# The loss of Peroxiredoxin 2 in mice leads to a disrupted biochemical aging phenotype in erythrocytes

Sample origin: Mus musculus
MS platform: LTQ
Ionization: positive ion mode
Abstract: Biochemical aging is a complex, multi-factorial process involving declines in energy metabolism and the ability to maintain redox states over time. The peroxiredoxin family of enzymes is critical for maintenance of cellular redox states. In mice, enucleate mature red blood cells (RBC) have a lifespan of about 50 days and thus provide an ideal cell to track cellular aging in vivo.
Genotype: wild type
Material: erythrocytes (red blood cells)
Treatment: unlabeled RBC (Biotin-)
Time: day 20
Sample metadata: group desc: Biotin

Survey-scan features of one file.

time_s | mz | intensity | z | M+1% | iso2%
317 | 344.4 | 7.0e4 | - | - | -
317 | 343.3 | 4.4e4 | - | - | -
317 | 267.2 | 3.6e4 | - | - | -
317 | 724.8 | 3.3e4 | - | - | -
317 | 388.3 | 3.3e4 | - | - | -
317 | 250.3 | 2.6e4 | - | - | -
317 | 739.9 | 2.0e4 | - | - | -
317 | 865.8 | 1.6e4 | - | - | -
317 | 553.5 | 1.6e4 | - | - | -
317 | 482.0 | 7.8e4 | 1 | 46 | -
317 | 440.3 | 7.5e4 | - | - | -
317 | 312.4 | 7.5e4 | - | - | -
317 | 746.3 | 7.2e4 | - | - | -
317 | 828.9 | 7.2e4 | - | - | -
317 | 748.4 | 7.0e4 | - | - | -
317 | 286.1 | 6.1e4 | - | - | -
317 | 751.5 | 5.8e4 | - | - | -
317 | 215.2 | 4.2e4 | - | - | -
317 | 641.3 | 4.0e4 | - | - | -
317 | 484.2 | 3.3e4 | - | - | -
317 | 761.9 | 3.2e4 | - | - | -
317 | 745.3 | 2.5e4 | - | - | -
317 | 476.2 | 2.4e4 | - | - | -
317 | 649.5 | 2.0e4 | - | - | -
317 | 550.6 | 1.9e4 | - | - | -
317 | 460.2 | 1.8e4 | - | - | -
317 | 273.2 | 7.8e4 | - | - | -
317 | 244.2 | 4.8e4 | - | - | -
317 | 481.3 | 4.6e4 | - | - | -
317 | 407.2 | 3.4e4 | - | - | -
317 | 754.2 | 2.9e4 | - | - | -
317 | 601.8 | 2.9e4 | - | - | -
317 | 548.3 | 2.7e4 | - | - | -
317 | 878.5 | 2.6e4 | - | - | -
317 | 499.3 | 2.2e4 | - | - | -
317 | 532.2 | 2.0e4 | - | - | -
317 | 681.6 | 1.7e4 | - | - | -
317 | 876.9 | 1.3e4 | - | - | -
318 | 851.7 | 6.6e4 | - | - | -
318 | 227.2 | 6.4e4 | - | - | -
318 | 718.5 | 5.0e4 | - | - | -
318 | 866.9 | 4.5e4 | - | - | -
318 | 296.1 | 4.5e4 | - | - | -
318 | 714.9 | 3.7e4 | - | - | -
318 | 825.4 | 3.4e4 | - | - | -
318 | 882.5 | 3.3e4 | - | - | -
318 | 351.8 | 2.9e4 | - | - | -
318 | 334.2 | 2.8e4 | - | - | -
318 | 738.5 | 2.8e4 | - | - | -
318 | 531.4 | 2.5e4 | - | - | -
318 | 589.3 | 2.2e4 | - | - | -
318 | 711.9 | 2.1e4 | - | - | -
318 | 178.2 | 2.0e4 | - | - | -
318 | 795.7 | 7.0e4 | - | - | -
318 | 640.3 | 4.4e4 | - | - | -
318 | 234.1 | 4.4e4 | - | - | -
318 | 722.7 | 3.7e4 | - | - | -
318 | 733.7 | 3.6e4 | - | - | -
318 | 464.1 | 3.5e4 | - | - | -
318 | 867.2 | 3.4e4 | - | - | -
318 | 717.1 | 3.3e4 | - | - | -
318 | 824.2 | 3.0e4 | - | - | -
318 | 618.0 | 3.0e4 | - | - | -
318 | 735.7 | 2.9e4 | - | - | -
318 | 850.7 | 2.8e4 | - | - | -
318 | 553.8 | 2.7e4 | - | - | -
318 | 764.2 | 2.3e4 | - | - | -
318 | 131.2 | 2.0e4 | - | - | -
318 | 493.1 | 1.9e4 | - | - | -
318 | 869.2 | 1.7e4 | - | - | -
318 | 252.2 | 1.5e4 | - | - | -
318 | 891.5 | 1.5e4 | - | - | -
318 | 450.1 | 8.0e4 | - | - | -
318 | 723.5 | 6.1e4 | - | - | -
318 | 830.3 | 5.8e4 | - | - | -
318 | 728.4 | 5.6e4 | - | - | -
318 | 256.2 | 5.1e4 | - | - | -
318 | 838.4 | 4.4e4 | 1 | 53 | -
318 | 315.2 | 3.9e4 | - | - | -
318 | 724.2 | 3.4e4 | - | - | -
318 | 497.2 | 2.7e4 | - | - | -
318 | 518.7 | 2.7e4 | - | - | -
318 | 159.2 | 2.5e4 | - | - | -
318 | 787.9 | 2.3e4 | - | - | -
318 | 840.8 | 2.3e4 | - | - | -
318 | 699.2 | 2.2e4 | - | - | -
318 | 128.2 | 1.1e4 | - | - | -
319 | 728.9 | 7.5e4 | 1 | 70 | -
319 | 458.1 | 7.4e4 | - | - | -
319 | 387.3 | 5.7e4 | - | - | -
319 | 700.3 | 5.5e4 | - | - | -
319 | 574.3 | 5.3e4 | 1 | 46 | -
319 | 802.2 | 4.9e4 | - | - | -
319 | 317.3 | 4.4e4 | - | - | -
319 | 293.2 | 3.6e4 | - | - | -
319 | 241.2 | 3.4e4 | - | - | -
319 | 732.7 | 3.3e4 | - | - | -
319 | 696.3 | 3.2e4 | - | - | -
319 | 766.0 | 3.0e4 | - | - | -
319 | 491.9 | 2.7e4 | - | - | -
319 | 686.8 | 2.5e4 | - | - | -
319 | 532.6 | 2.4e4 | - | - | -
319 | 544.3 | 2.4e4 | - | - | -
319 | 906.4 | 1.9e4 | - | - | -
319 | 800.4 | 4.2e4 | - | - | -
319 | 630.4 | 4.1e4 | - | - | -
319 | 825.8 | 3.7e4 | 1 | 63 | -
319 | 727.3 | 3.5e4 | - | - | -
319 | 406.7 | 2.8e4 | - | - | -
319 | 652.3 | 2.3e4 | - | - | -
319 | 524.1 | 1.9e4 | - | - | -
319 | 633.6 | 1.8e4 | - | - | -
319 | 148.2 | 1.4e4 | - | - | -
320 | 832.2 | 5.7e4 | - | - | -
320 | 702.4 | 4.0e4 | - | - | -
320 | 874.3 | 3.6e4 | - | - | -
320 | 791.3 | 2.7e4 | - | - | -
320 | 799.6 | 2.6e4 | - | - | -
320 | 709.3 | 2.0e4 | - | - | -
320 | 743.7 | 1.9e4 | - | - | -
320 | 390.4 | 5.7e4 | - | - | -
320 | 439.4 | 5.2e4 | - | - | -
320 | 886.8 | 4.5e4 | - | - | -
320 | 610.4 | 2.5e4 | - | - | -
320 | 670.4 | 2.4e4 | - | - | -
320 | 682.3 | 2.0e4 | - | - | -
320 | 263.3 | 1.9e4 | - | - | -
321 | 292.1 | 8.2e4 | - | - | -
321 | 510.2 | 3.4e4 | - | - | -
321 | 701.3 | 3.1e4 | - | - | -
321 | 797.6 | 2.9e4 | - | - | -
321 | 777.8 | 2.6e4 | - | - | -
321 | 513.3 | 1.8e4 | - | - | -
321 | 550.2 | 1.6e4 | - | - | -
321 | 143.2 | 1.5e4 | - | - | -
321 | 609.2 | 1.4e4 | - | - | -
321 | 381.3 | 8.2e4 | - | - | -
321 | 506.2 | 4.9e4 | - | - | -
321 | 511.5 | 4.7e4 | - | - | -
321 | 644.5 | 4.6e4 | - | - | -
321 | 168.1 | 4.5e4 | - | - | -
321 | 378.2 | 4.1e4 | - | - | -
321 | 703.4 | 3.3e4 | - | - | -
321 | 294.2 | 3.0e4 | - | - | -
321 | 223.2 | 2.7e4 | - | - | -
321 | 524.8 | 2.4e4 | - | - | -
321 | 848.7 | 2.0e4 | - | - | -
321 | 705.7 | 2.0e4 | - | - | -
321 | 692.3 | 1.9e4 | - | - | -
321 | 440.2 | 6.5e4 | - | - | -
321 | 446.4 | 6.1e4 | - | - | -
321 | 449.3 | 5.5e4 | - | - | -
321 | 759.4 | 3.9e4 | - | - | -
321 | 206.2 | 3.7e4 | - | - | -
321 | 787.6 | 3.1e4 | - | - | -
321 | 741.7 | 2.0e4 | - | - | -
321 | 880.2 | 1.9e4 | - | - | -
321 | 765.1 | 1.9e4 | - | - | -
321 | 222.2 | 1.9e4 | - | - | -
321 | 158.2 | 1.7e4 | - | - | -
322 | 750.4 | 7.8e4 | - | - | -
322 | 428.1 | 7.0e4 | - | - | -
322 | 461.4 | 6.0e4 | - | - | -
322 | 837.7 | 5.3e4 | - | - | -
322 | 448.3 | 4.7e4 | - | - | -
322 | 823.3 | 4.4e4 | - | - | -
322 | 427.1 | 4.1e4 | - | - | -
322 | 716.4 | 3.9e4 | - | - | -
322 | 739.7 | 3.8e4 | - | - | -
322 | 748.6 | 2.9e4 | - | - | -
322 | 339.3 | 2.9e4 | - | - | -
322 | 648.2 | 2.8e4 | - | - | -
322 | 789.3 | 2.7e4 | - | - | -
322 | 651.7 | 2.5e4 | - | - | -
322 | 493.1 | 2.1e4 | - | - | -
322 | 155.1 | 2.0e4 | - | - | -
322 | 737.6 | 2.0e4 | - | - | -
322 | 694.5 | 1.9e4 | - | - | -
322 | 509.3 | 1.8e4 | - | - | -
322 | 549.4 | 1.8e4 | - | - | -
322 | 659.2 | 1.6e4 | - | - | -
322 | 477.4 | 7.4e4 | - | - | -
322 | 463.5 | 7.3e4 | - | - | -
322 | 785.5 | 7.2e4 | - | - | -
322 | 807.3 | 5.7e4 | 1 | 83 | -
322 | 343.3 | 4.2e4 | - | - | -
322 | 791.7 | 4.0e4 | - | - | -
322 | 462.3 | 4.0e4 | - | - | -
322 | 486.1 | 3.9e4 | - | - | -
322 | 638.5 | 3.7e4 | - | - | -
322 | 315.5 | 3.7e4 | - | - | -
322 | 707.6 | 3.3e4 | 1 | 57 | -
322 | 328.3 | 2.8e4 | - | - | -
322 | 753.5 | 2.7e4 | - | - | -
322 | 240.2 | 2.7e4 | - | - | -
322 | 188.1 | 2.3e4 | - | - | -
322 | 888.4 | 2.1e4 | - | - | -
322 | 275.3 | 2.0e4 | - | - | -
322 | 495.0 | 1.9e4 | - | - | -
322 | 496.4 | 1.9e4 | - | - | -
322 | 614.4 | 1.2e4 | - | - | -
322 | 271.2 | 5.6e4 | - | - | -
322 | 287.2 | 5.2e4 | - | - | -
322 | 500.2 | 4.9e4 | 1 | 39 | -
322 | 408.4 | 4.6e4 | - | - | -
322 | 674.3 | 2.0e4 | - | - | -
322 | 595.5 | 2.0e4 | - | - | -
322 | 868.6 | 1.6e4 | - | - | -
322 | 667.7 | 1.6e4 | - | - | -
323 | 458.2 | 6.8e4 | - | - | -
323 | 778.6 | 6.2e4 | - | - | -
323 | 827.0 | 5.8e4 | - | - | -
323 | 827.6 | 5.6e4 | - | - | -
323 | 820.5 | 4.7e4 | - | - | -
323 | 798.4 | 4.4e4 | - | - | -
323 | 309.3 | 4.1e4 | - | - | -
323 | 788.7 | 3.9e4 | - | - | -
323 | 845.9 | 3.2e4 | 1 | 66 | -
323 | 800.6 | 3.2e4 | - | - | -
323 | 561.6 | 3.1e4 | - | - | -
323 | 465.3 | 3.1e4 | - | - | -
323 | 347.2 | 2.7e4 | - | - | -
323 | 775.5 | 2.6e4 | - | - | -
323 | 664.4 | 2.6e4 | - | - | -
323 | 576.3 | 2.2e4 | - | - | -
323 | 713.7 | 2.1e4 | - | - | -
323 | 398.2 | 6.8e4 | - | - | -
323 | 392.1 | 5.7e4 | - | - | -
323 | 289.3 | 5.1e4 | - | - | -
323 | 540.2 | 3.5e4 | - | - | -
323 | 467.3 | 3.4e4 | - | - | -
323 | 487.5 | 3.0e4 | - | - | -
323 | 856.4 | 3.0e4 | - | - | -
323 | 760.4 | 2.6e4 | - | - | -
323 | 735.3 | 2.6e4 | - | - | -
323 | 537.7 | 2.5e4 | - | - | -
323 | 729.5 | 2.1e4 | - | - | -
323 | 886.3 | 1.9e4 | - | - | -
323 | 538.6 | 1.6e4 | - | - | -
323 | 118.3 | 1.0e4 | - | - | -
324 | 778.4 | 6.1e4 | - | - | -
324 | 264.2 | 3.8e4 | - | - | -
324 | 347.5 | 3.4e4 | - | - | -
324 | 499.4 | 2.9e4 | - | - | -
324 | 485.4 | 2.9e4 | - | - | -
324 | 817.5 | 2.7e4 | - | - | -
324 | 591.5 | 2.4e4 | - | - | -
324 | 483.4 | 1.9e4 | - | - | -
324 | 718.7 | 1.9e4 | - | - | -
324 | 619.4 | 1.6e4 | - | - | -
324 | 300.2 | 6.9e4 | - | - | -
324 | 166.1 | 4.6e4 | - | - | -
324 | 349.3 | 4.1e4 | - | - | -
324 | 306.3 | 3.7e4 | - | - | -
324 | 734.3 | 3.1e4 | - | - | -
324 | 755.4 | 2.6e4 | - | - | -
324 | 248.1 | 1.9e4 | - | - | -
324 | 348.2 | 6.1e4 | - | - | -
324 | 351.4 | 4.8e4 | - | - | -
324 | 494.4 | 4.2e4 | - | - | -
324 | 453.2 | 3.9e4 | - | - | -
324 | 268.2 | 3.1e4 | - | - | -
324 | 491.3 | 3.0e4 | - | - | -
324 | 492.2 | 2.8e4 | - | - | -
324 | 879.8 | 1.9e4 | - | - | -
325 | 357.3 | 8.0e4 | - | - | -
325 | 299.3 | 5.3e4 | - | - | -
325 | 746.8 | 2.8e4 | - | - | -
325 | 764.3 | 1.4e4 | - | - | -
325 | 488.3 | 7.9e4 | - | - | -
325 | 316.2 | 4.7e4 | - | - | -
325 | 843.4 | 3.7e4 | 1 | 61 | -
325 | 841.5 | 3.3e4 | - | - | -
325 | 535.2 | 3.3e4 | - | - | -
325 | 666.4 | 3.0e4 | - | - | -
325 | 338.4 | 2.8e4 | - | - | -
325 | 586.3 | 1.9e4 | - | - | -
325 | 350.3 | 1.9e4 | - | - | -
325 | 740.0 | 1.7e4 | - | - | -
326 | 435.4 | 7.4e4 | - | - | -
326 | 823.7 | 5.7e4 | - | - | -
326 | 104.2 | 4.8e4 | - | - | -
326 | 819.9 | 4.6e4 | - | - | -
326 | 393.2 | 3.7e4 | - | - | -
326 | 850.8 | 3.6e4 | - | - | -
326 | 801.7 | 3.5e4 | - | - | -
326 | 702.2 | 3.2e4 | - | - | -
326 | 493.4 | 2.7e4 | - | - | -
326 | 635.2 | 2.6e4 | - | - | -
326 | 495.3 | 2.6e4 | - | - | -
326 | 497.5 | 2.2e4 | - | - | -
326 | 740.4 | 2.2e4 | - | - | -
326 | 817.9 | 2.2e4 | - | - | -
326 | 700.5 | 2.2e4 | - | - | -
326 | 672.5 | 1.9e4 | - | - | -
326 | 621.5 | 1.9e4 | - | - | -
326 | 218.1 | 1.9e4 | - | - | -
326 | 789.6 | 1.9e4 | - | - | -
326 | 263.3 | 7.4e4 | - | - | -
326 | 285.3 | 4.9e4 | - | - | -
326 | 567.4 | 4.2e4 | - | - | -
326 | 558.3 | 2.9e4 | - | - | -
326 | 809.7 | 2.8e4 | - | - | -
326 | 867.5 | 2.8e4 | - | - | -
326 | 560.5 | 2.4e4 | - | - | -
326 | 608.4 | 1.9e4 | - | - | -
326 | 870.3 | 1.8e4 | - | - | -
326 | 438.3 | 6.8e4 | - | - | -
326 | 568.5 | 5.5e4 | - | - | -
326 | 513.2 | 2.7e4 | - | - | -
326 | 600.3 | 2.5e4 | - | - | -
326 | 662.6 | 2.1e4 | - | - | -
326 | 572.4 | 1.8e4 | - | - | -
326 | 609.4 | 1.7e4 | - | - | -
326 | 708.5 | 1.5e4 | - | - | -
326 | 880.7 | 1.5e4 | - | - | -
326 | 862.2 | 1.5e4 | - | - | -
327 | 412.1 | 7.7e4 | - | - | -
327 | 456.1 | 7.0e4 | - | - | -
327 | 422.2 | 4.7e4 | - | - | -
327 | 460.4 | 4.7e4 | - | - | -
327 | 840.6 | 4.5e4 | - | - | -
327 | 461.4 | 4.5e4 | - | - | -
327 | 903.5 | 2.7e4 | 1 | 70 | -
327 | 863.3 | 2.1e4 | - | - | -
327 | 874.5 | 1.9e4 | - | - | -
327 | 720.5 | 7.8e4 | 1 | 58 | -
327 | 771.5 | 6.1e4 | - | - | -
327 | 554.4 | 6.1e4 | 1 | 30 | -
327 | 854.5 | 5.5e4 | - | - | -
327 | 436.6 | 4.8e4 | - | - | -
327 | 452.2 | 3.6e4 | - | - | -
327 | 823.1 | 3.2e4 | - | - | -
327 | 861.4 | 3.0e4 | 1 | 64 | -
327 | 571.3 | 1.5e4 | - | - | -
327 | 536.2 | 1.4e4 | - | - | -
328 | 727.5 | 7.0e4 | 1 | 51 | -
328 | 486.2 | 6.8e4 | - | - | -
328 | 680.7 | 4.5e4 | - | - | -
328 | 802.7 | 3.2e4 | - | - | -
328 | 793.6 | 2.9e4 | - | - | -
328 | 685.7 | 2.9e4 | - | - | -
328 | 848.3 | 2.1e4 | - | - | -
328 | 291.3 | 1.6e4 | - | - | -
328 | 824.2 | 6.7e4 | - | - | -
328 | 772.5 | 6.1e4 | 1 | 60 | -
328 | 633.9 | 5.0e4 | - | - | -
328 | 743.6 | 4.9e4 | - | - | -
328 | 741.4 | 3.9e4 | - | - | -
328 | 684.5 | 3.4e4 | - | - | -
328 | 701.2 | 3.2e4 | - | - | -
328 | 656.7 | 2.9e4 | - | - | -
328 | 499.3 | 2.8e4 | - | - | -
328 | 577.5 | 2.3e4 | - | - | -
328 | 698.9 | 1.7e4 | - | - | -
328 | 294.2 | 1.7e4 | - | - | -
328 | 614.6 | 1.4e4 | - | - | -
328 | 328.2 | 5.1e4 | - | - | -
328 | 327.3 | 4.0e4 | - | - | -
328 | 254.1 | 1.6e4 | - | - | -
329 | 852.6 | 8.0e4 | - | - | -
329 | 326.2 | 6.1e4 | - | - | -
329 | 376.3 | 5.6e4 | - | - | -
329 | 631.1 | 5.0e4 | 1 | 63 | -
329 | 488.7 | 4.9e4 | - | - | -
329 | 228.3 | 2.9e4 | - | - | -
329 | 511.1 | 2.9e4 | - | - | -
329 | 821.4 | 2.5e4 | - | - | -
329 | 646.1 | 2.4e4 | - | - | -
329 | 192.1 | 2.3e4 | - | - | -
329 | 712.6 | 2.2e4 | - | - | -
329 | 658.4 | 2.2e4 | - | - | -
329 | 699.7 | 2.1e4 | - | - | -
329 | 638.5 | 1.7e4 | - | - | -
329 | 629.3 | 7.2e4 | 1 | 33 | -
329 | 369.6 | 6.5e4 | - | - | -
329 | 453.4 | 6.2e4 | - | - | -
329 | 628.4 | 4.7e4 | - | - | -
329 | 512.1 | 4.5e4 | - | - | -
329 | 777.7 | 4.5e4 | - | - | -
329 | 310.2 | 4.3e4 | - | - | -
329 | 776.6 | 4.0e4 | - | - | -
329 | 886.4 | 1.3e4 | - | - | -
329 | 322.3 | 7.0e4 | - | - | -
329 | 407.5 | 5.7e4 | - | - | -
329 | 798.5 | 4.7e4 | - | - | -
329 | 717.2 | 4.2e4 | 1 | 56 | -
329 | 578.4 | 4.1e4 | 1 | 56 | -
329 | 451.2 | 4.0e4 | - | - | -
329 | 483.3 | 3.7e4 | - | - | -
329 | 364.1 | 3.5e4 | - | - | -
329 | 133.1 | 2.9e4 | - | - | -
329 | 495.6 | 2.3e4 | - | - | -
329 | 127.2 | 2.2e4 | - | - | -
329 | 214.2 | 1.9e4 | - | - | -
329 | 194.2 | 1.7e4 | - | - | -
329 | 158.4 | 1.3e4 | - | - | -
329 | 583.6 | 1.1e4 | - | - | -
330 | 550.4 | 4.8e4 | - | - | -
330 | 732.5 | 3.8e4 | - | - | -
